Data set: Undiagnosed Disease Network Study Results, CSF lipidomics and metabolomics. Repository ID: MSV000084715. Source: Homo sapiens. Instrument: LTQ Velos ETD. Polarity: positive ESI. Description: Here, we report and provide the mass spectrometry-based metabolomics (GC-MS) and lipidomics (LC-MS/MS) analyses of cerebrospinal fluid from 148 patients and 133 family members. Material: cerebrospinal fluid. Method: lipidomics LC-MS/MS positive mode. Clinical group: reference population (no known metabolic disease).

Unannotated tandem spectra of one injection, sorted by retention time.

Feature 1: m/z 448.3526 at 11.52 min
m/z	norm. int. %
439.6939	15.2
430.4358	13.7
407.2283	12.7
392.2825	24.0
388.1566	11.2
342.3630	39.2
308.2716	29.6
290.1726	69.3
289.1489	100.0
141.1602	92.2

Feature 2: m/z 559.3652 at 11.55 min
m/z	norm. int. %
526.3600	4.0
503.2139	100.0
447.2042	3.8
447.1522	5.3
280.9443	3.0
280.1434	2.9
257.9915	3.4
199.7764	2.8
157.9494	3.1
137.8295	2.8

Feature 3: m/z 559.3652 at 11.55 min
m/z	norm. int. %
550.5041	5.5
542.5124	9.8
541.6033	9.8
540.8212	5.7
523.1608	2.3
504.3175	8.7
503.2089	100.0
501.0811	3.6
447.1638	3.1
429.1245	2.2

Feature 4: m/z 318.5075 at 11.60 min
m/z	norm. int. %
300.3634	19.7
277.2914	14.2
276.0746	8.8
260.2852	15.4
238.2617	8.0
190.8568	9.8
127.1532	67.3
95.0836	100.0
94.1008	21.1
76.9273	9.6

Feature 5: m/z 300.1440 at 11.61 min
m/z	norm. int. %
283.2278	100.0
282.1425	61.9
258.0477	11.9
256.2234	24.4
240.0889	19.0
199.1256	7.5
189.1915	9.9
186.1284	10.8
184.2163	9.3
167.9236	17.4

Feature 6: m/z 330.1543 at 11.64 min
m/z	norm. int. %
313.2714	32.0
312.2865	81.9
311.2936	34.3
270.2096	56.2
268.3156	30.5
258.1635	17.5
256.2676	14.5
207.1333	36.3
186.0632	100.0
145.1508	38.1

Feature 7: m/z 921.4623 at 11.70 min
m/z	norm. int. %
831.4448	49.5
830.7849	10.7
757.3397	100.0
531.2787	6.1
517.1993	16.1
457.1804	36.9
443.1621	11.8
431.1628	40.5

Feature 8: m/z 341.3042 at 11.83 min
m/z	norm. int. %
285.2219	100.0
267.2398	43.8
137.1010	14.9
123.1171	21.3
111.0547	19.5
109.0900	28.2
97.0643	30.2
95.0688	34.5
83.0824	14.2
81.0783	19.7

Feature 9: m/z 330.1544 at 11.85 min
m/z	norm. int. %
313.2328	30.3
312.2976	36.3
272.0382	17.5
270.3005	46.5
268.3314	44.5
258.1530	28.1
256.2156	17.8
207.1661	29.3
186.1025	100.0
145.1458	32.8

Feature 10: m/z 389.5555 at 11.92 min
m/z	norm. int. %
106.1278	2.6
90.0970	2.9
89.0642	100.0

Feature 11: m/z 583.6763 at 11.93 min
m/z	norm. int. %
566.4018	100.0
565.5509	86.1
551.3092	46.4
548.2666	43.5
547.1428	60.2
525.7214	60.1
524.9936	74.1
523.2529	66.6
498.9591	40.4
219.1338	66.7

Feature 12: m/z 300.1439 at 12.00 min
m/z	norm. int. %
283.9615	7.2
283.1972	100.0
282.2539	40.2
270.1887	7.5
258.9966	7.3
258.0313	10.4
254.2545	21.7
240.1680	20.8
211.9036	7.0
96.0480	7.5

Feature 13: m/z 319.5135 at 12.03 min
m/z	norm. int. %
301.2844	100.0
263.2775	9.6
221.2289	7.5
219.2543	7.9
175.1877	8.8
151.1729	14.1
149.1155	9.7
123.1355	11.2
111.1518	18.2
109.0915	16.0

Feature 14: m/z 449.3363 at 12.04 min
m/z	norm. int. %
219.2401	83.4
202.9574	78.8
202.1556	100.0
180.8680	93.3
157.1689	95.0
127.8559	79.5
120.0558	91.4

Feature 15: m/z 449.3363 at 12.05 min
m/z	norm. int. %
431.2423	100.0
413.0358	31.8
391.6717	21.1
390.8991	25.0
389.2508	37.7
364.8505	21.2
291.1636	53.9
290.2584	33.8
289.3524	18.2
221.0812	20.2

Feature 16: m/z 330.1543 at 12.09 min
m/z	norm. int. %
313.3265	18.3
312.3015	51.6
311.2586	33.2
270.2515	54.8
269.2758	23.9
268.2589	30.7
258.1134	21.8
207.1830	18.0
186.1274	100.0
145.1601	22.5

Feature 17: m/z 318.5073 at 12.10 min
m/z	norm. int. %
301.1280	100.0
300.3569	76.0
287.9069	33.5
279.9839	28.1
260.0353	49.0
259.1964	50.3
258.0432	40.8
246.3085	28.1
124.0865	28.5
94.1156	41.1

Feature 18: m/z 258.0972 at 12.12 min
m/z	norm. int. %
241.2380	100.0
240.1962	66.3
226.2320	16.2
219.9481	27.5
217.0522	36.8
200.0847	36.2
197.1752	21.1
186.1404	16.9
184.1054	14.5
120.0473	13.7

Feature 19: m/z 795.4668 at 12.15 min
m/z	norm. int. %
737.3657	100.0
611.4120	19.9
437.2482	16.7

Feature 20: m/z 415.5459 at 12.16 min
m/z	norm. int. %
357.1049	3.3
115.0764	100.0

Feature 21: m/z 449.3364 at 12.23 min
m/z	norm. int. %
438.7639	39.6
337.3047	35.9
223.8608	33.5
162.8174	29.2
149.0220	51.5
135.8908	35.4
133.1633	38.8
116.1228	100.0

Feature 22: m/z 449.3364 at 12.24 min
m/z	norm. int. %
432.3375	27.2
431.3662	95.6
417.6609	37.8
416.6577	100.0
413.7136	23.0
389.3276	18.3
291.1917	17.3
290.1028	19.3
289.1798	17.8
141.1425	21.6

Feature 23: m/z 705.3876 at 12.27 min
m/z	norm. int. %
495.1915	33.7
439.1287	54.3
405.2403	100.0
383.0662	2.3
245.0941	2.9
195.0419	68.8
165.0313	4.5

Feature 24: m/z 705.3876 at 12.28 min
m/z	norm. int. %
649.3250	17.6
495.1644	17.9
406.0520	2.4
405.2483	100.0

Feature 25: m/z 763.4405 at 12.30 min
m/z	norm. int. %
746.5635	24.6
745.4033	30.5
727.3383	40.9
719.7175	13.3
717.7007	13.4
705.4199	100.0
704.6258	18.1
703.1055	33.7
678.1714	21.1
647.2823	14.1

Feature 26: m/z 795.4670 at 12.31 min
m/z	norm. int. %
611.4068	82.8
527.2125	4.8
437.2657	100.0
401.2074	19.3
311.2579	44.5
281.2467	9.1
245.0934	9.8
227.0683	20.0
127.0153	8.5
125.1304	3.9

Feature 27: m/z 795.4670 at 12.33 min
m/z	norm. int. %
737.4243	100.0
736.1538	4.1
611.4104	15.2
437.2320	15.3

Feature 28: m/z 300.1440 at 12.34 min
m/z	norm. int. %
289.7815	12.5
283.2254	90.1
282.2554	100.0
272.1768	10.3
243.0609	11.3
242.1328	26.5
240.8847	8.8
199.0766	10.7
186.2172	15.9
168.1909	8.2

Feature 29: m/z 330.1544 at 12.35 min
m/z	norm. int. %
312.3801	67.7
293.9700	14.7
284.3161	53.5
270.1895	52.1
268.2313	29.5
258.1196	18.0
255.2855	17.4
207.1067	15.1
185.9931	100.0
145.1429	19.0

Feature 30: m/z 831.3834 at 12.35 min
m/z	norm. int. %
799.3582	73.0
743.2960	21.6
725.3396	26.1
531.2356	100.0
431.1832	75.3
375.1203	14.2
361.1048	12.9
357.1645	13.0
343.0789	15.7
163.0604	15.5
